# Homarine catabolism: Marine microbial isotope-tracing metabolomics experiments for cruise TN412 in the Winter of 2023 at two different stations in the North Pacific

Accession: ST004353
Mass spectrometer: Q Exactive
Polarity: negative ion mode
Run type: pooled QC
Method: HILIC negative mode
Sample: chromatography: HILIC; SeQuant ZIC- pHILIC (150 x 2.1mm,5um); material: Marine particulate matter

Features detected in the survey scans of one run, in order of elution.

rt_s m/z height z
760 151.062 4.0e5 -
760 186.025 2.9e5 -
760 184.062 8.7e4 -
760 158.072 6.1e4 -
760 107.065 6.0e4 -
760 103.052 5.9e4 -
760 315.069 4.8e4 -
760 106.068 4.8e4 -
760 155.035 4.7e4 -
761 168.027 3.6e5 -
761 172.062 1.4e5 -
761 84.008 8.1e4 -
761 150.058 6.4e4 -
761 148.062 5.6e4 -
762 119.060 1.1e5 -
762 161.083 9.4e4 -
762 115.029 6.3e4 -
762 284.009 6.0e4 -
762 110.024 5.2e4 -
762 196.062 5.1e4 -
762 188.023 4.8e4 -
762 179.057 4.5e4 -
763 185.083 8.7e4 -
764 61.001 3.7e5 -
764 194.996 5.5e4 -
765 92.049 8.6e4 -
765 140.046 7.8e4 -
765 61.027 6.0e4 -
766 61.017 2.6e5 -
766 78.958 5.8e4 -
766 244.059 4.5e4 -
767 339.037 1.0e5 -
767 339.025 1.0e5 -
767 181.014 7.0e4 -
767 84.027 6.9e4 -
767 76.003 5.9e4 -
767 211.912 5.8e4 -
768 212.236 4.7e4 -
770 160.061 1.1e5 -
770 117.019 6.4e4 -
772 193.072 8.3e4 -
772 176.082 6.5e4 -
773 122.035 3.2e5 -
773 108.019 1.9e5 -
773 189.078 1.7e5 -
773 96.056 1.3e5 -
773 152.046 1.0e5 -
773 108.056 1.0e5 -
773 84.019 9.4e4 -
773 92.032 6.7e4 -
773 204.089 5.9e4 -
773 137.046 5.2e4 -
774 90.009 3.7e5 -
774 157.051 3.0e5 -
774 161.046 1.2e5 -
774 174.078 7.1e4 -
774 178.062 6.7e4 -
774 172.010 5.8e4 -
774 143.035 5.6e4 -
774 95.060 5.5e4 -
774 158.035 4.3e4 -
776 154.011 5.7e4 -
776 88.039 7.5e4 -
776 61.036 7.2e4 -
776 151.050 5.1e4 -
777 256.911 5.7e4 -
777 141.966 4.7e4 -
781 76.003 4.4e4 -
782 82.029 4.1e5 -
782 125.035 1.4e5 -
782 76.987 1.1e5 -
782 143.035 5.0e4 -
785 146.054 4.7e4 -
786 121.051 3.9e5 -
786 131.035 3.8e5 -
786 124.051 2.2e5 -
786 160.051 1.2e5 -
786 133.040 1.1e5 -
786 135.055 1.1e5 -
786 114.019 9.0e4 -
786 164.082 7.7e4 -
786 156.056 7.4e4 -
786 205.072 5.1e4 -
786 272.924 4.8e4 -
787 110.035 3.0e5 -
787 107.024 2.5e5 -
787 86.024 1.9e5 -
787 67.029 1.5e5 -
787 162.078 7.2e4 -
787 123.019 6.7e4 -
787 188.057 6.5e4 -
787 117.045 5.0e4 -
787 188.094 4.4e4 -
787 94.040 4.4e4 -
788 188.939 6.0e4 -
788 72.008 5.0e4 -
788 191.975 4.5e4 -
789 61.017 3.0e5 -
789 61.027 6.9e4 -
790 415.146 2.0e5 1
790 265.911 5.5e4 -
790 192.972 4.4e4 -
791 171.006 1.6e5 -
793 215.074 1.6e5 -
793 248.922 5.9e4 -
796 147.029 1.6e5 -
796 165.019 6.3e4 -
798 246.930 9.6e4 -
799 213.074 1.4e5 -
799 107.037 5.4e4 -
799 176.082 5.2e4 -
801 61.001 3.6e5 -
801 323.029 7.7e4 -
801 142.962 5.6e4 -
801 257.922 5.3e4 -
801 310.904 4.3e4 -
802 61.017 2.2e5 -
802 304.921 6.4e4 -
802 115.029 6.1e4 -
803 99.008 4.2e4 -
804 76.990 3.3e5 -
804 196.062 5.7e4 -
804 193.073 4.9e4 -
806 116.928 1.9e5 -
807 61.001 1.6e5 -
807 61.027 6.2e4 -
807 256.911 5.5e4 -
807 158.072 4.9e4 -
807 94.040 4.8e4 -
809 183.067 8.6e4 -
809 228.089 7.8e4 -
809 61.027 6.4e4 -
809 61.036 6.3e4 -
809 169.051 5.6e4 -
809 167.997 4.6e4 -
810 145.013 1.7e5 -
811 162.959 2.1e5 -
811 101.023 9.3e4 -
811 188.939 7.2e4 -
816 257.922 6.8e4 -
816 169.098 4.3e4 -
817 177.040 4.7e4 -
820 89.023 8.5e4 -
820 129.091 7.8e4 -
820 94.004 4.4e4 -
822 333.060 7.1e4 -
823 61.027 5.8e4 -
825 191.975 4.4e4 -
826 211.912 4.3e4 -
827 61.017 1.8e5 -
828 93.008 1.6e5 -
828 127.050 6.9e4 -
828 193.073 6.6e4 -
828 159.030 5.3e4 -
828 122.071 4.7e4 -
828 72.992 4.5e4 -
829 148.062 4.6e4 -
830 66.009 3.5e5 -
830 175.024 2.1e5 -
830 151.051 5.2e4 -
830 173.977 4.9e4 -
830 79.029 4.6e4 -
830 204.089 4.3e4 -
831 503.162 4.7e4 -
832 214.080 1.1e5 -
832 61.027 6.3e4 -
832 236.915 4.9e4 -
832 215.010 4.7e4 -
832 174.941 4.6e4 -
832 61.115 1.6e5 -
832 146.054 4.8e4 -
833 172.976 1.6e5 -
835 103.003 2.0e5 -
835 214.081 1.5e5 -
835 222.915 5.8e4 -
836 133.984 1.1e5 -
836 133.059 8.5e4 -
836 117.020 6.4e4 -
837 179.056 2.3e5 -
838 165.019 4.5e5 -
838 122.035 3.2e5 -
838 121.029 1.7e5 -
838 76.987 1.4e5 -
838 104.024 9.0e4 -
838 94.004 7.7e4 -
838 176.082 4.9e4 -
838 191.057 4.5e4 -
839 61.115 1.1e5 -
839 115.003 8.8e4 -
843 174.940 5.4e4 -
843 61.005 4.5e4 -
844 245.914 4.4e4 -
846 71.013 4.4e4 -
847 61.017 1.3e5 -
849 146.054 5.2e4 -
849 249.921 5.2e4 -
849 312.902 5.0e4 -
850 61.002 1.4e5 -
850 238.949 1.2e5 -
850 144.975 4.9e4 -
850 215.010 4.6e4 -
851 214.933 6.4e4 -
851 277.918 4.5e4 -
852 188.057 5.3e4 -
852 147.030 5.1e4 -
852 142.040 4.9e4 -
852 143.035 4.3e4 -
852 283.638 4.3e4 -
854 228.089 4.3e4 -
855 322.919 6.3e4 -
855 256.911 6.2e4 -
856 248.923 6.4e4 -
856 264.928 4.3e4 -
859 132.983 3.5e5 -
860 61.004 5.9e4 -
860 241.012 5.3e4 -
862 61.017 3.0e5 -
863 134.981 1.2e5 -
863 141.001 8.9e4 -
863 236.915 4.5e4 -
864 61.027 6.3e4 -
864 211.912 4.7e4 -
865 61.017 3.6e5 -
866 122.035 2.7e5 -
866 142.040 5.6e4 -
866 151.051 4.5e4 -
867 178.062 4.5e4 -
870 280.906 7.8e4 -
871 156.942 1.5e5 -
871 116.939 7.0e4 -
873 143.107 9.9e4 -
874 188.954 6.0e4 -
874 110.024 5.1e4 -
875 121.051 3.5e5 -
875 125.035 1.2e5 -
875 108.056 9.6e4 -
875 248.922 6.6e4 -
875 257.921 6.0e4 -
875 87.019 5.5e4 -
875 142.962 5.1e4 -
875 193.073 4.4e4 -
875 76.003 4.3e4 -
876 175.062 2.1e5 -
876 148.961 2.1e5 -
876 144.056 1.6e5 -
876 161.046 1.0e5 -
876 178.062 5.8e4 -
876 117.019 5.7e4 -
876 188.057 5.6e4 -
876 122.071 5.0e4 -
876 94.040 5.0e4 -
877 86.024 1.8e5 -
877 149.046 1.2e5 -
877 139.050 6.8e4 -
877 140.046 6.4e4 -
877 192.972 5.2e4 -
878 99.019 1.2e5 -
878 203.929 4.7e4 -
880 61.017 2.6e5 -
880 94.963 4.5e4 -
880 141.965 4.5e4 -
880 259.023 4.3e4 -
881 272.925 6.6e4 -
882 115.075 1.9e5 -
882 137.046 5.6e4 -
882 277.918 5.3e4 -
883 256.947 7.9e4 -
883 174.974 5.1e4 -
885 190.974 9.8e4 -
885 206.952 8.0e4 -
885 212.017 4.3e4 -
886 75.993 2.6e5 -
886 116.928 1.7e5 -
886 265.911 7.3e4 -
886 61.027 7.2e4 -
886 258.944 5.0e4 -
886 245.914 4.6e4 -
886 198.956 8.4e4 -
887 79.029 5.6e4 -
887 61.004 5.1e4 -
888 202.073 9.2e4 -
888 72.008 5.1e4 -
888 205.073 4.5e4 -
888 248.923 4.4e4 -
890 135.030 6.6e4 -
890 174.078 5.8e4 -
890 107.037 5.0e4 -
894 115.075 1.5e5 -
895 89.023 4.8e4 -
896 122.035 3.6e5 -
896 103.998 3.3e5 -
896 159.067 3.1e5 -
896 95.024 2.4e5 -
896 111.055 2.2e5 -
896 121.040 1.6e5 -
896 214.081 1.2e5 -
897 110.035 3.0e5 -
897 249.977 2.5e5 -
897 186.078 1.7e5 -
899 157.051 3.9e5 -
900 137.940 4.0e5 -
900 218.894 3.6e5 -
900 123.899 3.2e5 -
901 123.968 3.9e5 -
901 434.814 3.6e5 -
901 412.832 3.4e5 -
902 198.919 3.1e5 -
906 81.952 3.9e5 -
908 213.073 3.8e5 -
908 103.998 3.2e5 -
909 135.944 2.7e5 -
910 121.051 4.3e5 -
910 232.874 4.0e5 -
911 434.814 2.5e5 -
912 138.937 3.0e5 -
914 96.870 2.7e5 -
914 226.896 1.6e5 -
920 249.970 1.1e5 -
921 90.009 3.4e5 -
921 160.051 2.2e5 -
922 73.028 2.5e5 -
922 76.969 1.3e5 -
923 96.977 2.4e5 -
923 91.021 1.9e5 -
923 146.072 1.5e5 -
923 61.027 1.0e5 -
924 65.997 2.2e5 -
924 205.160 8.6e4 -
925 61.005 6.0e4 -
926 61.001 4.2e5 -
927 154.965 9.5e4 -
928 238.879 1.2e5 -
928 196.885 7.6e4 -
929 191.019 7.9e4 -
929 146.024 4.6e4 -
930 66.009 2.8e5 -
930 184.062 7.3e4 -
932 80.916 6.1e4 -
933 76.987 1.8e5 -
933 128.967 1.2e5 -
933 94.004 5.0e4 -
936 96.008 5.9e4 -
939 185.083 7.3e4 -
939 147.030 4.5e4 -
940 122.035 3.4e5 -
940 121.040 1.9e5 -
940 138.066 1.5e5 -
940 89.013 1.3e5 -
940 202.073 9.1e4 -
940 135.030 7.8e4 -
940 216.089 7.4e4 -
940 164.082 5.0e4 -
941 191.093 4.8e4 -
943 61.017 1.5e5 -
943 192.910 4.9e4 -
944 179.057 4.5e4 -
945 176.932 1.4e5 -
946 213.074 1.3e5 -
947 194.930 6.9e4 -
947 142.040 5.4e4 -
947 110.024 4.6e4 -
948 100.985 1.7e5 -
948 203.093 6.2e4 -
949 108.056 1.1e5 -
949 210.078 6.1e4 -
949 162.078 5.3e4 -
949 196.063 5.2e4 -
949 151.062 5.1e4 -
949 204.089 4.6e4 -
949 252.921 4.3e4 -
949 76.990 2.8e5 -
950 72.008 5.8e4 -
953 61.027 6.0e4 -
953 234.923 5.4e4 -
954 156.942 1.9e5 -
954 80.011 1.2e5 -
954 61.027 7.2e4 -
954 242.904 6.1e4 -
955 180.958 2.8e5 -
955 158.934 2.4e5 -
955 246.930 1.1e5 -
955 222.915 7.1e4 -
955 141.966 4.3e4 -
956 61.002 1.6e5 -
956 175.024 1.1e5 -
960 171.138 4.6e4 -
961 61.018 1.4e5 -
961 211.911 5.5e4 -
962 212.236 4.8e4 -
969 213.074 1.4e5 -
970 162.078 4.7e4 -
971 214.081 1.5e5 -
971 76.987 5.8e4 -
971 107.037 4.8e4 -
972 98.966 5.4e4 -
975 166.054 1.6e5 1
975 98.966 5.9e4 -
978 240.871 9.2e4 -
978 237.871 8.9e4 -
978 61.036 6.0e4 -
